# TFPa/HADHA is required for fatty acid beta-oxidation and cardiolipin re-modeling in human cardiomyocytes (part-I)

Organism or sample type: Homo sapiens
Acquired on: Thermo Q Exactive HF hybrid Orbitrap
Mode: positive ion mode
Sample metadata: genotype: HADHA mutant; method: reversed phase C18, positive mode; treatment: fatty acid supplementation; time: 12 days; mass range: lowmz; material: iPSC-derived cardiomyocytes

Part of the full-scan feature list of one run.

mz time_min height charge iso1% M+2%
131.1623 8.64 2.7e6 - - -
279.1449 8.65 2.5e5 - - -
135.0838 8.66 5.3e5 - - -
214.0345 8.66 3.7e5 - - -
130.1612 8.67 5.5e5 - - -
256.8206 8.69 2.3e5 - - -
158.1539 8.69 2.2e5 - - -
130.1534 8.71 2.4e5 1 18 -
636.6653 8.72 4.2e5 1 48 -
163.1328 8.73 3.2e6 - - -
131.1623 8.74 2.9e6 - - -
149.0162 8.76 2.3e5 - - -
437.3454 8.78 2.3e5 - - -
214.1018 8.79 1.1e6 - - -
135.0838 8.79 5.3e5 - - -
214.1053 8.79 4.3e5 - - -
170.0964 8.80 3.5e5 - - -
198.1767 8.80 2.7e5 - - -
435.3218 8.81 3.1e5 - - -
130.1613 8.82 6.1e5 - - -
663.4535 8.82 2.7e5 - - -
138.0914 8.82 2.2e5 - - -
887.6886 8.83 1.9e6 1 75 27
573.4877 8.83 1.4e6 - - -
910.7568 8.83 8.4e5 1 59 24
623.5036 8.83 4.1e5 1 48 -
903.6625 8.83 3.8e5 1 89 27
187.0575 8.83 5.8e5 - - -
966.8271 8.83 3.1e5 1 76 -
952.8112 8.84 3.6e5 1 82 -
197.0808 8.85 5.9e5 - - -
865.7065 8.85 2.7e5 - - -
218.0845 8.85 2.4e5 - - -
214.1087 8.86 3.0e5 - - -
909.7447 8.86 7.9e5 - - -
220.6794 8.86 2.7e5 - - -
574.4911 8.87 5.9e5 1 22 -
814.6918 8.88 4.6e5 1 52 -
840.7077 8.89 5.0e5 1 47 -
149.8730 8.89 3.3e5 - - -
331.2480 8.89 2.2e5 - - -
338.3416 8.89 2.6e5 - - -
149.8768 8.89 2.3e5 - - -
684.6504 8.89 2.2e5 1 28 -
764.6761 8.90 4.5e5 1 55 -
760.5851 8.90 4.4e5 - - -
532.4393 8.91 4.0e5 - - -
236.1676 8.93 1.1e6 - - -
730.6501 8.93 4.6e5 1 50 -
409.3827 8.93 4.2e5 - - -
864.7199 8.93 2.2e5 - - -
791.6947 8.95 2.4e5 - - -
761.5880 8.95 2.4e5 - - -
419.3154 8.96 2.7e5 - - -
214.1053 8.96 4.4e5 - - -
130.1534 8.97 2.5e5 - - -
942.7530 8.97 2.4e5 1 64 -
625.5189 8.98 1.0e6 1 45 14
214.0701 8.99 2.5e5 - - -
163.1328 8.99 3.2e6 - - -
135.0838 9.00 5.4e5 - - -
187.0616 9.04 8.2e5 - - -
214.0311 9.05 3.6e5 - - -
269.2262 9.06 3.8e5 1 18 -
130.1648 9.06 2.5e5 - - -
415.2115 9.06 2.3e5 - - -
124.0870 9.07 3.5e5 - - -
225.2092 9.07 4.2e5 - - -
218.1215 9.07 2.4e5 - - -
226.9512 9.09 3.8e5 - - -
279.1771 9.09 3.7e5 - - -
279.1735 9.09 3.3e5 - - -
130.1657 9.09 2.6e5 - - -
131.1624 9.12 2.9e6 - - -
125.1074 9.12 4.3e5 - - -
131.1626 9.13 2.9e6 - - -
413.2662 9.13 2.0e6 1 28 -
492.4046 9.13 1.4e6 1 39 -
352.2482 9.13 1.3e6 1 23 -
850.7071 9.13 7.2e5 1 57 24
323.1965 9.13 5.3e5 - - -
317.1148 9.13 5.1e5 1 13 -
464.3733 9.13 4.0e5 - - -
435.3217 9.13 3.4e5 - - -
437.3455 9.13 3.3e5 - - -
371.2403 9.13 3.0e5 - - -
579.2923 9.13 2.8e5 1 20 -
450.3580 9.13 2.7e5 - - -
750.5577 9.13 2.6e5 - - -
432.2378 9.13 2.4e5 - - -
942.7529 9.13 2.2e5 - - -
281.1650 9.14 1.1e6 - - -
338.2326 9.14 7.5e5 1 21 -
409.3828 9.14 7.4e5 1 34 -
393.2902 9.14 4.8e5 - - -
279.1410 9.14 4.1e5 - - -
706.6500 9.14 3.8e5 - - -
707.6530 9.14 2.8e5 - - -
188.0547 9.15 5.7e5 - - -
216.9228 9.15 3.6e5 - - -
